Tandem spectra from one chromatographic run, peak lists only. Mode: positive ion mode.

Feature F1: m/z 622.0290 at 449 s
mz 103.0733 height 9
mz 127.1460 height 7
mz 131.0693 height 7
mz 211.9706 height 8
mz 246.9236 height 8
mz 259.2403 height 9
mz 267.9488 height 12
mz 275.1855 height 7
mz 288.9345 height 10
mz 331.0018 height 7
mz 374.9647 height 7
mz 455.9839 height 8
mz 476.0001 height 7
mz 532.8577 height 10
mz 618.4545 height 36
mz 619.9005 height 7
mz 620.4759 height 9
mz 622.0244 height 100

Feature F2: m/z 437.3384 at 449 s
mz 109.1016 height 26
mz 177.1585 height 20
mz 189.1590 height 17
mz 201.1078 height 18
mz 202.1698 height 18
mz 228.1118 height 19
mz 233.1494 height 14
mz 248.1723 height 13
mz 249.1689 height 16
mz 262.2542 height 20
mz 275.2090 height 20
mz 301.2154 height 18
mz 339.2825 height 19
mz 353.2374 height 15
mz 419.9577 height 17
mz 421.3301 height 14
mz 435.2733 height 15
mz 437.3391 height 100

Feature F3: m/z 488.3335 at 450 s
mz 103.0747 height 15
mz 107.9652 height 9
mz 117.0929 height 11
mz 128.1060 height 9
mz 133.0781 height 8
mz 147.1001 height 13
mz 185.1935 height 9
mz 205.1371 height 8
mz 265.2477 height 9
mz 274.2437 height 15
mz 279.7090 height 10
mz 294.2006 height 8
mz 320.2113 height 8
mz 330.2268 height 10
mz 388.2383 height 8
mz 477.8562 height 9
mz 486.3389 height 12
mz 488.3294 height 100

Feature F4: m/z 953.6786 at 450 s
mz 200.8522 height 1
mz 228.1216 height 3
mz 352.1617 height 1
mz 371.1564 height 1
mz 518.1453 height 1
mz 547.4062 height 1
mz 550.6616 height 1
mz 658.4186 height 1
mz 686.4007 height 1
mz 718.4584 height 2
mz 809.9293 height 1
mz 924.2932 height 2
mz 938.2325 height 1
mz 949.4753 height 1
mz 949.7108 height 3
mz 950.7244 height 2
mz 951.9354 height 1
mz 953.6729 height 100

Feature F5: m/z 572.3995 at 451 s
mz 81.0336 height 47
mz 101.0626 height 43
mz 131.1059 height 45
mz 133.0846 height 50
mz 147.1008 height 74
mz 199.0913 height 44
mz 215.1448 height 71
mz 230.2175 height 100
mz 238.1485 height 80
mz 302.2231 height 47
mz 308.2301 height 53
mz 343.9818 height 40
mz 371.2024 height 43
mz 417.2538 height 47
mz 479.2839 height 42
mz 485.0125 height 59
mz 569.3785 height 41
mz 570.4011 height 42

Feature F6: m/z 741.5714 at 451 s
mz 127.1452 height 25
mz 133.0857 height 16
mz 145.1236 height 25
mz 161.1218 height 17
mz 173.1497 height 17
mz 185.1894 height 21
mz 189.1490 height 19
mz 205.1629 height 20
mz 228.1146 height 19
mz 229.2157 height 100
mz 250.1786 height 17
mz 256.8222 height 16
mz 272.1974 height 18
mz 283.2592 height 40
mz 379.2967 height 17
mz 561.8937 height 17
mz 738.4767 height 18
mz 741.5672 height 56

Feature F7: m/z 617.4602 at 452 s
mz 129.0910 height 5
mz 132.1145 height 4
mz 133.0856 height 4
mz 177.1103 height 5
mz 191.1006 height 4
mz 243.2010 height 5
mz 254.1451 height 4
mz 301.2811 height 5
mz 373.2057 height 4
mz 404.2155 height 5
mz 499.3523 height 4
mz 529.3786 height 4
mz 555.3855 height 4
mz 583.3931 height 4
mz 602.5375 height 5
mz 615.4018 height 7
mz 615.8917 height 5
mz 617.4635 height 100

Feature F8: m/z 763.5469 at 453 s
mz 145.1224 height 1
mz 177.1055 height 1
mz 229.2124 height 1
mz 229.2257 height 1
mz 234.1391 height 1
mz 333.1547 height 1
mz 346.2660 height 1
mz 357.2134 height 1
mz 442.3769 height 1
mz 683.4548 height 1
mz 689.4113 height 1
mz 748.4948 height 1
mz 759.4302 height 1
mz 759.5469 height 1
mz 759.6101 height 1
mz 760.5848 height 2
mz 761.2471 height 1
mz 763.5491 height 100

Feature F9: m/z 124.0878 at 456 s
mz 99.9049 height 1
mz 124.0870 height 100

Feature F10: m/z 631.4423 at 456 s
mz 133.0865 height 2
mz 145.1253 height 1
mz 214.1545 height 1
mz 223.0604 height 1
mz 263.1844 height 1
mz 273.2355 height 1
mz 287.2503 height 1
mz 298.1920 height 1
mz 326.0685 height 1
mz 361.2416 height 1
mz 375.1962 height 1
mz 498.3568 height 1
mz 588.4013 height 1
mz 621.9553 height 1
mz 623.9324 height 1
mz 628.4050 height 1
mz 629.3821 height 1
mz 631.4372 height 100

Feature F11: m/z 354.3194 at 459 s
mz 95.0168 height 7
mz 97.1021 height 7
mz 99.0651 height 17
mz 113.0709 height 7
mz 114.0824 height 4
mz 118.0324 height 5
mz 129.0716 height 21
mz 131.0871 height 6
mz 295.2760 height 11
mz 313.2014 height 5
mz 313.3058 height 11
mz 320.0195 height 8
mz 331.3023 height 80
mz 331.3423 height 9
mz 332.3083 height 9
mz 343.2690 height 7
mz 352.3456 height 4
mz 354.3189 height 100

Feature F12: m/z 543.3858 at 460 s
mz 156.0803 height 10
mz 194.1116 height 9
mz 225.1510 height 10
mz 243.1711 height 13
mz 261.2012 height 13
mz 291.0973 height 12
mz 317.1855 height 11
mz 346.1992 height 15
mz 349.1885 height 12
mz 352.7871 height 9
mz 450.9653 height 9
mz 505.3286 height 8
mz 517.3412 height 8
mz 540.3616 height 19
mz 540.3924 height 24
mz 540.8655 height 31
mz 541.3501 height 10
mz 543.3842 height 100

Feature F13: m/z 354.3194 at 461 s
mz 77.0049 height 4
mz 95.0183 height 7
mz 101.0415 height 4
mz 113.0755 height 17
mz 131.0884 height 4
mz 132.0917 height 4
mz 141.1637 height 6
mz 147.0692 height 6
mz 163.1097 height 5
mz 228.1234 height 4
mz 313.2870 height 11
mz 314.3021 height 8
mz 320.8565 height 6
mz 331.3012 height 77
mz 332.3012 height 10
mz 333.3018 height 6
mz 336.3176 height 5
mz 354.3172 height 100

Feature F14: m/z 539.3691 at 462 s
mz 103.0775 height 37
mz 117.0917 height 35
mz 127.1479 height 36
mz 147.1019 height 40
mz 191.1305 height 38
mz 193.8813 height 37
mz 215.2046 height 36
mz 301.2187 height 30
mz 313.3195 height 40
mz 318.1870 height 30
mz 444.2835 height 36
mz 465.2961 height 34
mz 499.8783 height 30
mz 521.4233 height 37
mz 536.3567 height 49
mz 536.5654 height 47
mz 536.6078 height 95
mz 537.6108 height 100

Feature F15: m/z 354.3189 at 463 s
mz 77.0064 height 11
mz 113.0789 height 9
mz 121.0671 height 10
mz 141.1071 height 6
mz 154.1052 height 9
mz 201.0743 height 8
mz 228.1184 height 5
mz 241.2252 height 7
mz 262.9575 height 11
mz 279.1328 height 11
mz 295.2682 height 8
mz 313.2911 height 4
mz 315.2841 height 7
mz 330.2426 height 8
mz 331.3023 height 51
mz 332.3130 height 11
mz 352.3682 height 10
mz 354.3175 height 100

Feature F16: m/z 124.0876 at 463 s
mz 83.0660 height 10
mz 124.0869 height 100

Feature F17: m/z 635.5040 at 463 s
mz 121.1067 height 9
mz 141.1277 height 10
mz 237.1114 height 9
mz 247.1523 height 13
mz 261.2562 height 11
mz 307.2613 height 11
mz 317.2028 height 14
mz 329.2454 height 100
mz 330.2453 height 22
mz 347.2496 height 12
mz 370.2718 height 36
mz 371.2793 height 19
mz 409.2018 height 9
mz 559.4206 height 19
mz 591.4213 height 9
mz 632.4501 height 20
mz 633.4164 height 9
mz 633.9185 height 13

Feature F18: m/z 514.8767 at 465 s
mz 126.1095 height 62
mz 145.0906 height 48
mz 229.2004 height 69
mz 235.0181 height 45
mz 278.2233 height 43
mz 284.1841 height 53
mz 286.2099 height 100
mz 287.2528 height 65
mz 333.1783 height 46
mz 335.2659 height 64
mz 351.7051 height 79
mz 378.1851 height 97
mz 396.2168 height 87
mz 405.2438 height 58
mz 417.7472 height 91
mz 446.2754 height 46
mz 476.2925 height 47
mz 513.3619 height 62

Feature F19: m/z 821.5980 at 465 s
mz 249.1614 height 2
mz 291.1820 height 2
mz 318.0216 height 2
mz 341.0037 height 2
mz 385.0985 height 2
mz 389.2098 height 2
mz 465.1154 height 2
mz 554.6847 height 2
mz 631.4537 height 2
mz 685.4570 height 2
mz 758.9908 height 2
mz 817.5590 height 2
mz 817.6446 height 2
mz 818.4769 height 2
mz 818.5341 height 2
mz 818.6561 height 3
mz 819.5330 height 2
mz 821.5920 height 100

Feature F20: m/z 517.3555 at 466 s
mz 91.0845 height 10
mz 103.0805 height 10
mz 133.0871 height 15
mz 177.1075 height 8
mz 187.1448 height 12
mz 227.2367 height 7
mz 245.0056 height 8
mz 250.1810 height 7
mz 299.0593 height 7
mz 438.3541 height 9
mz 447.1351 height 7
mz 457.2913 height 8
mz 468.3289 height 7
mz 503.2876 height 8
mz 506.8642 height 9
mz 515.3829 height 15
mz 515.5320 height 8
mz 517.3542 height 100

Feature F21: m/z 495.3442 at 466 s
mz 89.0613 height 75
mz 90.0628 height 83
mz 103.0367 height 63
mz 103.0720 height 57
mz 117.0943 height 100
mz 175.1282 height 54
mz 191.9714 height 68
mz 219.1582 height 54
mz 232.1364 height 62
mz 235.1559 height 57
mz 241.1886 height 77
mz 271.2028 height 53
mz 289.2278 height 53
mz 373.2119 height 56
mz 412.3039 height 56
mz 481.4490 height 70
mz 485.3647 height 66
mz 493.3249 height 70

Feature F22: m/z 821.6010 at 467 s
mz 101.0816 height 3
mz 228.1275 height 2
mz 269.8744 height 2
mz 284.8087 height 2
mz 326.9882 height 2
mz 367.7732 height 3
mz 383.2180 height 2
mz 491.2547 height 2
mz 495.3300 height 2
mz 503.3844 height 2
mz 536.3825 height 2
mz 603.4115 height 2
mz 651.0442 height 2
mz 653.4044 height 2
mz 817.6431 height 3
mz 819.5689 height 6
mz 819.6793 height 2
mz 821.5974 height 100

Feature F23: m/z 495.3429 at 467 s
mz 161.1154 height 10
mz 194.1257 height 12
mz 205.1375 height 12
mz 240.2396 height 14
mz 248.2002 height 12
mz 254.1478 height 15
mz 259.1685 height 10
mz 279.2017 height 11
mz 288.0694 height 11
mz 291.2185 height 9
mz 327.0476 height 11
mz 369.2998 height 10
mz 373.2296 height 13
mz 449.2662 height 10
mz 478.8457 height 10
mz 485.8579 height 12
mz 493.3148 height 11
mz 495.3459 height 100

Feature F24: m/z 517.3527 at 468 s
mz 101.0529 height 13
mz 113.1335 height 18
mz 117.0872 height 14
mz 125.1295 height 14
mz 135.1178 height 12
mz 170.9527 height 16
mz 190.0184 height 10
mz 198.0908 height 11
mz 205.1426 height 13
mz 256.8282 height 14
mz 347.7249 height 14
mz 350.9864 height 20
mz 354.2588 height 10
mz 359.1361 height 9
mz 441.3659 height 17
mz 455.1272 height 9
mz 514.3680 height 8
mz 517.3530 height 100

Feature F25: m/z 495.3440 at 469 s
mz 189.9508 height 11
mz 202.1209 height 5
mz 213.1648 height 14
mz 229.8207 height 5
mz 243.2306 height 10
mz 259.1794 height 15
mz 265.1525 height 3
mz 270.3172 height 16
mz 344.0199 height 6
mz 351.2691 height 11
mz 388.3304 height 11
mz 388.6901 height 6
mz 453.3243 height 6
mz 463.3030 height 9
mz 471.5281 height 5
mz 484.8601 height 15
mz 495.3460 height 100

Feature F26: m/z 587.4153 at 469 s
mz 103.0777 height 100
mz 178.1134 height 58
mz 191.9689 height 44
mz 192.1393 height 32
mz 205.1165 height 34
mz 205.1389 height 49
mz 229.2149 height 38
mz 247.1959 height 46
mz 272.1935 height 33
mz 294.2106 height 57
mz 311.1811 height 45
mz 474.3375 height 32
mz 474.7990 height 51
mz 483.1677 height 39
mz 579.8449 height 31
mz 579.9276 height 40
mz 580.9315 height 45
mz 584.5751 height 47

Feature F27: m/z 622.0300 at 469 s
mz 117.0906 height 12
mz 131.1060 height 8
mz 147.1026 height 5
mz 175.1401 height 5
mz 250.1685 height 4
mz 257.2295 height 4
mz 272.9999 height 4
mz 273.2363 height 6
mz 291.9284 height 4
mz 329.9685 height 5
mz 413.9798 height 4
mz 455.9953 height 5
mz 540.0141 height 5
mz 618.4805 height 4
mz 619.4072 height 12
mz 619.8864 height 5
mz 620.3979 height 16
mz 622.0325 height 100

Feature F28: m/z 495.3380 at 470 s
mz 89.0575 height 25
mz 113.1271 height 25
mz 133.0895 height 21
mz 181.0533 height 17
mz 185.1878 height 21
mz 270.3152 height 16
mz 277.2193 height 25
mz 291.2158 height 12
mz 293.1921 height 23
mz 319.2620 height 15
mz 351.2573 height 28
mz 379.9722 height 11
mz 397.3043 height 19
mz 407.8024 height 30
mz 436.2513 height 27
mz 457.3824 height 16
mz 492.8669 height 29
mz 495.3382 height 100

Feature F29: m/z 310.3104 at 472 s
mz 109.0999 height 100
mz 162.0652 height 58
mz 170.8737 height 69
mz 206.1372 height 65
mz 248.8712 height 36
mz 251.2250 height 20
mz 268.7674 height 52
mz 275.2647 height 52
mz 289.2697 height 42
mz 290.8894 height 68
mz 293.2773 height 53
mz 294.2885 height 33

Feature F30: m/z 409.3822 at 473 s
mz 137.0708 height 60
mz 147.0510 height 44
mz 149.1260 height 46
mz 150.1350 height 100
mz 163.1473 height 38
mz 191.1813 height 85
mz 228.1202 height 52
mz 231.2145 height 50
mz 242.2892 height 39
mz 255.1989 height 58
mz 267.1734 height 36
mz 291.9913 height 54
mz 353.2750 height 33
mz 363.1021 height 41
mz 367.3249 height 31
mz 368.9935 height 35
mz 369.9749 height 35
mz 393.3501 height 48

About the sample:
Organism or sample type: Homo sapiens
Mass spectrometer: maXis
Study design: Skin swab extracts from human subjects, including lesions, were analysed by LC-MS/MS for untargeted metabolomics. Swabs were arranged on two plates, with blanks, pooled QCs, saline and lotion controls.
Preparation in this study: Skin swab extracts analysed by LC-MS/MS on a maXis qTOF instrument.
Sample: material: skin swab extract
Dataset: skin swabs
MassIVE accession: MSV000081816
